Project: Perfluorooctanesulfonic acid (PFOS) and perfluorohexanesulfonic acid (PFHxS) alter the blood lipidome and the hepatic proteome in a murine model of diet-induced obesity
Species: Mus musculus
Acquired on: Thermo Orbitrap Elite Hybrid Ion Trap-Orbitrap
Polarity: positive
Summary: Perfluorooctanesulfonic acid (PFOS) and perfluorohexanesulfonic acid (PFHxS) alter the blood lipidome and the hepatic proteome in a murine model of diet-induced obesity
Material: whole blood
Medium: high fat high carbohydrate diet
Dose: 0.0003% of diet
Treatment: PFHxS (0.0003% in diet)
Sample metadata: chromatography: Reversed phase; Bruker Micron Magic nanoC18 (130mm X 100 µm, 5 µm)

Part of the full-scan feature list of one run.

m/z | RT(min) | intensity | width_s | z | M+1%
525.179 | 50.71 | 1.2e4 | 53 | - | -
381.297 | 50.71 | 7.9e3 | 91 | - | -
917.159 | 50.71 | 7.9e3 | 37 | - | -
494.390 | 50.71 | 7.8e3 | 29 | - | -
435.079 | 50.71 | 7.2e3 | 41 | - | -
490.092 | 50.71 | 6.9e3 | 33 | - | -
523.375 | 50.71 | 5.8e3 | 20 | - | -
813.617 | 50.78 | 1.2e4 | 49 | - | -
400.378 | 50.78 | 7.6e3 | 45 | - | -
634.149 | 50.78 | 6.6e3 | 16 | - | -
754.615 | 50.85 | 1.1e4 | 79 | - | -
555.172 | 50.85 | 7.4e3 | 37 | - | -
800.613 | 50.85 | 7.0e3 | 33 | - | -
706.535 | 50.85 | 6.7e3 | 85 | - | -
812.539 | 50.85 | 6.4e3 | 86 | - | -
814.630 | 50.92 | 1.2e4 | 90 | 1 | 67
627.532 | 50.92 | 8.6e3 | 71 | - | -
605.136 | 50.92 | 6.5e3 | 33 | - | -
746.604 | 50.92 | 6.4e3 | 67 | - | -
746.568 | 50.92 | 6.2e3 | 33 | - | -
368.425 | 50.92 | 5.8e3 | 63 | - | -
834.598 | 50.92 | 5.6e3 | 67 | - | -
730.573 | 50.99 | 1.1e4 | 57 | - | -
796.581 | 50.99 | 5.7e3 | 54 | - | -
770.605 | 50.99 | 5.3e3 | 33 | - | -
814.556 | 51.06 | 1.1e4 | 79 | - | -
769.556 | 51.06 | 7.2e3 | 67 | - | -
370.121 | 51.13 | 5.6e3 | 38 | - | -
622.406 | 51.20 | 1.2e4 | 82 | - | -
731.604 | 51.20 | 3.8e3 | 131 | - | -
414.270 | 51.33 | 2.6e3 | 81 | - | -
367.336 | 51.40 | 4.0e3 | 42 | - | -
740.521 | 51.40 | 3.9e3 | 117 | - | -
801.617 | 51.40 | 2.4e3 | 33 | - | -
552.505 | 51.40 | 2.3e3 | 49 | - | -
469.365 | 51.40 | 2.2e3 | 35 | - | -
842.587 | 51.40 | 2.1e3 | 53 | - | -
772.548 | 51.47 | 3.0e3 | 118 | - | -
838.556 | 51.47 | 2.9e3 | 33 | - | -
835.601 | 51.47 | 2.4e3 | 33 | - | -
524.370 | 51.54 | 1.3e4 | 151 | - | -
360.323 | 51.54 | 1.3e4 | 65 | 1 | 23
725.554 | 51.54 | 5.4e3 | 85 | 1 | 45
464.314 | 51.54 | 4.0e3 | 92 | - | -
366.373 | 51.54 | 3.8e3 | 53 | - | -
752.555 | 51.54 | 3.5e3 | 34 | - | -
747.607 | 51.54 | 3.3e3 | 17 | - | -
809.673 | 51.54 | 3.2e3 | 33 | - | -
800.577 | 51.54 | 3.2e3 | 31 | - | -
764.521 | 51.54 | 3.2e3 | 17 | - | -
840.571 | 51.54 | 3.2e3 | 71 | - | -
542.320 | 51.54 | 3.1e3 | 72 | - | -
546.352 | 51.54 | 2.9e3 | 26 | - | -
856.565 | 51.54 | 2.9e3 | 33 | - | -
437.193 | 51.54 | 2.8e3 | 46 | - | -
597.410 | 51.54 | 2.8e3 | 68 | - | -
836.539 | 51.54 | 2.7e3 | 42 | - | -
788.541 | 51.54 | 2.7e3 | 53 | - | -
701.557 | 51.54 | 2.6e3 | 116 | - | -
860.599 | 51.54 | 2.5e3 | 132 | - | -
516.305 | 51.54 | 2.1e3 | 34 | - | -
384.334 | 51.54 | 2.1e3 | 35 | - | -
754.535 | 51.54 | 2.1e3 | 56 | - | -
854.550 | 51.54 | 2.1e3 | 110 | - | -
468.308 | 51.62 | 4.2e3 | 38 | - | -
482.324 | 51.62 | 4.1e3 | 72 | - | -
385.178 | 51.62 | 3.4e3 | 97 | - | -
799.565 | 51.62 | 2.7e3 | 30 | - | -
390.277 | 51.62 | 2.5e3 | 68 | - | -
399.096 | 51.76 | 3.1e3 | 18 | - | -
450.298 | 51.81 | 2.3e3 | 38 | - | -
364.261 | 51.85 | 1.0e4 | 74 | - | -
371.162 | 51.85 | 5.1e3 | 95 | - | -
461.951 | 51.85 | 1.5e3 | 38 | - | -
820.545 | 51.85 | 1.4e3 | 93 | - | -
861.601 | 51.85 | 1.1e3 | 24 | - | -
376.259 | 51.85 | 1.1e3 | 27 | - | -
396.370 | 51.92 | 5.9e3 | 106 | - | -
741.524 | 51.96 | 1.4e3 | 38 | - | -
376.395 | 52.03 | 1.2e4 | 93 | 1 | 26
391.091 | 52.07 | 5.2e3 | 26 | - | -
575.095 | 52.07 | 5.1e3 | 22 | 1 | 54
501.077 | 52.07 | 4.3e3 | 26 | - | -
473.098 | 52.07 | 2.1e3 | 8 | 2 | 65
427.060 | 52.10 | 4.7e3 | 26 | - | -
399.770 | 52.10 | 3.4e3 | 22 | 2 | 47
559.117 | 52.10 | 3.4e3 | 11 | 1 | 53
371.264 | 52.10 | 1.7e3 | 58 | - | -
392.590 | 52.10 | 1.7e3 | 11 | - | -
367.194 | 52.10 | 1.7e3 | 11 | - | -
547.116 | 52.10 | 1.3e3 | 8 | - | -
392.292 | 52.14 | 9.6e3 | 89 | - | -
390.075 | 52.14 | 1.8e3 | 11 | - | -
805.260 | 52.14 | 1.4e3 | 11 | - | -
797.549 | 52.14 | 1.4e3 | 59 | - | -
411.028 | 52.14 | 1.1e3 | 8 | - | -
535.970 | 52.14 | 1.1e3 | 20 | - | -
393.297 | 52.16 | 8.3e3 | 22 | 1 | 21
370.355 | 52.16 | 6.6e3 | 110 | - | -
505.347 | 52.16 | 4.3e3 | 67 | - | -
365.264 | 52.16 | 1.7e3 | 47 | - | -
367.320 | 52.16 | 1.4e3 | 38 | - | -
413.077 | 52.21 | 1.9e3 | 59 | - | -
357.146 | 52.25 | 9.1e3 | 55 | 1 | 22
493.113 | 52.25 | 2.6e3 | 20 | - | -
363.196 | 52.25 | 1.7e3 | 55 | - | -
768.588 | 52.25 | 1.2e3 | 73 | - | -
449.149 | 52.33 | 9.3e3 | 22 | 1 | 18
544.908 | 52.40 | 4.3e3 | 57 | - | -
414.063 | 52.44 | 1.2e3 | 30 | - | -
640.089 | 52.44 | 1.1e3 | 25 | - | -
377.091 | 52.47 | 8.3e3 | 55 | - | -
392.157 | 52.47 | 4.2e3 | 46 | - | -
439.341 | 52.47 | 2.5e3 | 63 | - | -
410.167 | 52.47 | 1.6e3 | 31 | - | -
397.107 | 52.47 | 1.4e3 | 19 | - | -
359.240 | 52.47 | 1.3e3 | 61 | - | -
387.193 | 52.53 | 6.5e3 | 42 | 1 | 17
417.039 | 52.53 | 5.1e3 | 25 | - | -
507.363 | 52.53 | 4.6e3 | 63 | - | -
443.929 | 52.53 | 2.3e3 | 21 | - | -
379.161 | 52.53 | 1.9e3 | 37 | - | -
481.263 | 52.53 | 1.8e3 | 41 | - | -
383.156 | 52.53 | 1.7e3 | 37 | - | -
367.194 | 52.53 | 1.2e3 | 25 | - | -
803.157 | 52.53 | 1.0e3 | 22 | - | -
773.551 | 52.53 | 9.8e2 | 26 | - | -
476.313 | 52.57 | 7.8e3 | 49 | 1 | 24
351.130 | 52.57 | 4.1e3 | 42 | - | -
465.250 | 52.57 | 3.5e3 | 41 | - | -
365.146 | 52.57 | 2.7e3 | 48 | - | -
406.172 | 52.57 | 2.0e3 | 41 | - | -
909.255 | 52.57 | 1.8e3 | 66 | - | -
615.178 | 52.57 | 1.5e3 | 59 | - | -
532.375 | 52.57 | 1.1e3 | 14 | - | -
418.880 | 52.61 | 1.1e4 | 37 | - | -
436.890 | 52.61 | 6.2e3 | 41 | - | -
411.094 | 52.61 | 4.8e3 | 43 | - | -
369.140 | 52.61 | 2.6e3 | 52 | - | -
546.487 | 52.61 | 1.7e3 | 72 | - | -
409.175 | 52.61 | 1.3e3 | 30 | - | -
1115.286 | 52.61 | 1.0e3 | 106 | - | -
597.928 | 52.67 | 1.5e3 | 48 | - | -
632.390 | 52.67 | 1.3e3 | 38 | - | -
910.507 | 52.67 | 1.3e3 | 45 | - | -
459.906 | 52.70 | 1.0e4 | 43 | - | -
494.324 | 52.70 | 9.7e3 | 44 | 1 | 30
430.887 | 52.70 | 4.9e3 | 13 | - | -
424.897 | 52.70 | 4.2e3 | 50 | - | -
579.917 | 52.70 | 2.1e3 | 41 | - | -
454.901 | 52.70 | 1.8e3 | 52 | - | -
599.252 | 52.70 | 1.7e3 | 66 | - | -
874.200 | 52.70 | 1.2e3 | 86 | - | -
605.549 | 52.75 | 5.5e3 | 126 | 1 | 45
911.143 | 52.75 | 4.8e3 | 59 | 1 | 70
597.059 | 52.75 | 4.6e3 | 50 | 1 | 35
912.523 | 52.75 | 3.6e3 | 50 | 1 | 52
625.085 | 52.75 | 3.5e3 | 41 | - | -
475.152 | 52.75 | 3.4e3 | 48 | - | -
554.853 | 52.75 | 2.4e3 | 48 | - | -
530.137 | 52.75 | 2.3e3 | 58 | - | -
848.562 | 52.75 | 1.8e3 | 126 | - | -
655.564 | 52.75 | 1.7e3 | 84 | - | -
516.305 | 52.75 | 1.5e3 | 21 | - | -
580.360 | 52.75 | 1.4e3 | 77 | - | -
412.093 | 52.75 | 1.3e3 | 48 | - | -
620.944 | 52.75 | 1.3e3 | 58 | - | -
367.882 | 52.75 | 1.2e3 | 24 | - | -
420.188 | 52.75 | 1.2e3 | 22 | - | -
487.105 | 52.75 | 1.2e3 | 33 | - | -
861.603 | 52.75 | 1.2e3 | 68 | - | -
764.521 | 52.75 | 1.1e3 | 18 | - | -
357.072 | 52.82 | 1.0e4 | 29 | 1 | 22
507.121 | 52.82 | 6.1e3 | 46 | - | -
433.089 | 52.82 | 4.8e3 | 33 | - | -
575.502 | 52.82 | 3.1e3 | 61 | 1 | 41
477.917 | 52.82 | 2.8e3 | 48 | - | -
560.870 | 52.82 | 1.5e3 | 54 | - | -
859.587 | 52.82 | 1.4e3 | 92 | - | -
368.991 | 52.82 | 1.4e3 | 74 | - | -
837.547 | 52.82 | 1.4e3 | 87 | - | -
603.103 | 52.82 | 1.4e3 | 28 | - | -
433.047 | 52.82 | 1.4e3 | 82 | - | -
789.545 | 52.82 | 1.2e3 | 67 | - | -
772.584 | 52.82 | 1.2e3 | 89 | - | -
495.128 | 52.85 | 1.2e4 | 52 | 1 | 21
544.339 | 52.85 | 3.6e3 | 37 | - | -
629.549 | 52.85 | 3.6e3 | 84 | - | -
425.288 | 52.85 | 3.1e3 | 79 | - | -
594.375 | 52.85 | 2.1e3 | 97 | - | -
526.328 | 52.85 | 1.8e3 | 61 | - | -
622.371 | 52.85 | 1.5e3 | 46 | - | -
652.145 | 52.85 | 1.5e3 | 82 | - | -
714.469 | 52.85 | 1.4e3 | 72 | - | -
465.084 | 52.85 | 1.4e3 | 43 | - | -
631.565 | 52.85 | 1.3e3 | 72 | - | -
693.134 | 52.85 | 1.2e3 | 56 | - | -
608.391 | 52.85 | 1.2e3 | 102 | - | -
633.150 | 52.85 | 1.2e3 | 66 | - | -
785.651 | 52.85 | 9.9e2 | 25 | - | -
603.533 | 52.87 | 5.8e3 | 70 | 1 | 44
601.517 | 52.87 | 3.4e3 | 114 | - | -
485.112 | 52.87 | 3.4e3 | 54 | - | -
571.549 | 52.87 | 3.2e3 | 70 | - | -
559.131 | 52.87 | 2.5e3 | 58 | - | -
690.468 | 52.87 | 2.3e3 | 101 | - | -
408.909 | 52.87 | 2.0e3 | 28 | - | -
656.318 | 52.87 | 1.8e3 | 66 | - | -
817.577 | 52.87 | 1.5e3 | 52 | 1 | 80
674.438 | 52.87 | 1.3e3 | 37 | - | -
828.535 | 52.87 | 1.3e3 | 97 | - | -
599.503 | 52.87 | 1.2e3 | 37 | - | -
567.069 | 52.87 | 1.1e3 | 25 | - | -
835.603 | 52.87 | 1.1e3 | 32 | - | -
841.577 | 52.87 | 1.0e3 | 104 | - | -
636.422 | 52.91 | 2.9e3 | 76 | - | -
755.619 | 52.91 | 2.2e3 | 93 | - | -
732.609 | 52.91 | 2.1e3 | 50 | - | -
591.533 | 52.91 | 1.8e3 | 81 | - | -
500.933 | 52.91 | 1.7e3 | 67 | - | -
859.530 | 52.91 | 1.7e3 | 66 | 1 | 59
855.514 | 52.91 | 1.7e3 | 54 | - | -
846.547 | 52.91 | 1.7e3 | 106 | - | -
508.124 | 52.91 | 1.4e3 | 54 | - | -
811.489 | 52.91 | 1.3e3 | 41 | - | -
564.985 | 52.91 | 1.0e3 | 35 | - | -
894.229 | 52.91 | 9.8e2 | 75 | - | -
745.593 | 52.91 | 9.7e2 | 29 | - | -
502.329 | 52.94 | 9.6e3 | 72 | 1 | 27
650.437 | 52.94 | 4.7e3 | 90 | 1 | 39
357.049 | 52.94 | 2.1e3 | 52 | - | -
630.552 | 52.94 | 1.9e3 | 85 | - | -
748.584 | 52.94 | 1.7e3 | 104 | - | -
677.297 | 52.94 | 1.7e3 | 69 | - | -
664.417 | 52.94 | 1.6e3 | 93 | - | -
767.464 | 52.94 | 1.4e3 | 50 | - | -
739.650 | 52.94 | 1.3e3 | 57 | - | -
618.376 | 52.94 | 1.1e3 | 57 | - | -
798.526 | 52.94 | 9.7e2 | 29 | - | -
655.315 | 53.01 | 4.8e3 | 73 | - | -
832.567 | 53.01 | 4.4e3 | 163 | 1 | 54
610.371 | 53.01 | 2.6e3 | 37 | - | -
874.579 | 53.01 | 1.5e3 | 92 | - | -
857.571 | 53.01 | 1.5e3 | 107 | - | -
666.397 | 53.01 | 1.4e3 | 62 | - | -
726.559 | 53.01 | 1.3e3 | 52 | - | -
636.387 | 53.01 | 1.3e3 | 52 | - | -
872.564 | 53.01 | 1.3e3 | 70 | - | -
507.109 | 53.08 | 1.5e3 | 37 | - | -
792.244 | 53.08 | 1.3e3 | 61 | - | -
799.182 | 53.08 | 1.3e3 | 45 | - | -
637.426 | 53.08 | 9.8e2 | 18 | - | -
980.278 | 53.08 | 9.7e2 | 42 | - | -
875.199 | 53.08 | 9.5e2 | 44 | - | -
518.322 | 53.16 | 3.0e3 | 42 | - | -
601.088 | 53.16 | 2.0e3 | 47 | - | -
892.590 | 53.16 | 1.3e3 | 101 | - | -
450.152 | 53.16 | 1.3e3 | 16 | - | -
890.575 | 53.16 | 1.2e3 | 54 | - | -
723.438 | 53.16 | 1.2e3 | 45 | - | -
806.262 | 53.16 | 1.1e3 | 60 | - | -
1150.324 | 53.23 | 1.2e3 | 59 | - | -
692.415 | 53.31 | 7.6e2 | 26 | - | -
998.288 | 53.36 | 1.1e4 | 102 | - | -
497.343 | 53.36 | 3.5e3 | 78 | - | -
729.160 | 53.36 | 3.5e3 | 107 | 1 | 38
853.248 | 53.36 | 2.6e3 | 98 | - | -
431.068 | 53.36 | 2.4e3 | 45 | - | -
805.263 | 53.36 | 1.5e3 | 78 | - | -
876.596 | 53.36 | 8.3e2 | 60 | - | -
846.512 | 53.36 | 7.7e2 | 32 | - | -
538.387 | 53.36 | 7.2e2 | 45 | - | -
1001.286 | 53.40 | 5.4e3 | 90 | - | -
1149.325 | 53.40 | 1.9e3 | 75 | - | -
1220.344 | 53.40 | 1.7e3 | 111 | 1 | 107
689.180 | 53.40 | 1.0e3 | 51 | - | -
761.203 | 53.40 | 9.4e2 | 67 | - | -
639.072 | 53.40 | 9.3e2 | 54 | - | -
818.257 | 53.40 | 8.3e2 | 45 | - | -
1006.243 | 53.40 | 8.1e2 | 51 | - | -
1222.343 | 53.44 | 1.9e3 | 98 | 1 | 72
800.183 | 53.44 | 8.2e2 | 53 | - | -
803.159 | 53.46 | 1.1e3 | 47 | - | -
929.266 | 53.46 | 1.1e3 | 69 | - | -
808.570 | 53.46 | 1.1e3 | 23 | - | -
1189.306 | 53.46 | 7.8e2 | 50 | - | -
999.288 | 53.50 | 1.1e4 | 96 | - | -
686.182 | 53.50 | 5.4e3 | 106 | 1 | 51
1076.304 | 53.50 | 3.9e3 | 91 | 1 | 47
836.198 | 53.50 | 2.9e3 | 104 | - | -
728.144 | 53.50 | 1.2e3 | 69 | - | -
820.257 | 53.54 | 6.7e2 | 30 | - | -
817.259 | 53.57 | 8.8e2 | 32 | - | -
844.533 | 53.61 | 6.9e2 | 38 | - | -
850.250 | 53.63 | 9.4e3 | 92 | 1 | 73
1043.267 | 53.63 | 7.3e2 | 38 | - | -
926.267 | 53.66 | 8.9e3 | 96 | 1 | 57
702.214 | 53.66 | 3.2e3 | 79 | 1 | 54
837.199 | 53.66 | 2.3e3 | 81 | 1 | 68
1003.284 | 53.66 | 1.3e3 | 81 | 1 | 55
498.346 | 53.66 | 7.8e2 | 15 | - | -
419.031 | 53.66 | 7.4e2 | 27 | - | -
613.201 | 53.66 | 6.6e2 | 29 | - | -
766.177 | 53.66 | 6.6e2 | 34 | - | -
420.993 | 53.66 | 6.6e2 | 15 | - | -
925.270 | 53.75 | 1.2e4 | 98 | - | -
806.206 | 53.75 | 1.5e3 | 26 | 1 | 58
758.534 | 53.75 | 9.9e2 | 26 | - | -
612.200 | 53.75 | 9.7e2 | 62 | - | -
811.161 | 53.75 | 8.4e2 | 33 | - | -
669.156 | 53.78 | 9.3e2 | 51 | - | -
1261.326 | 53.78 | 7.3e2 | 32 | - | -
434.882 | 53.84 | 8.8e2 | 20 | - | -
628.195 | 53.88 | 9.0e2 | 47 | - | -
437.194 | 53.88 | 7.8e2 | 35 | - | -
598.184 | 53.88 | 7.6e2 | 47 | - | -
670.154 | 53.88 | 7.0e2 | 17 | - | -
449.121 | 53.88 | 6.7e2 | 39 | - | -
485.113 | 53.94 | 1.0e3 | 36 | - | -
670.175 | 53.99 | 7.3e2 | 32 | - | -
704.211 | 54.14 | 9.0e2 | 22 | - | -
507.109 | 54.14 | 7.0e2 | 38 | - | -
391.284 | 54.26 | 1.2e3 | 51 | - | -
546.283 | 54.26 | 7.1e2 | 48 | - | -
432.885 | 54.29 | 3.8e3 | 13 | - | -
428.891 | 54.29 | 2.1e3 | 13 | - | -
434.882 | 54.29 | 1.0e3 | 19 | - | -
477.917 | 54.73 | 7.4e2 | 15 | - | -
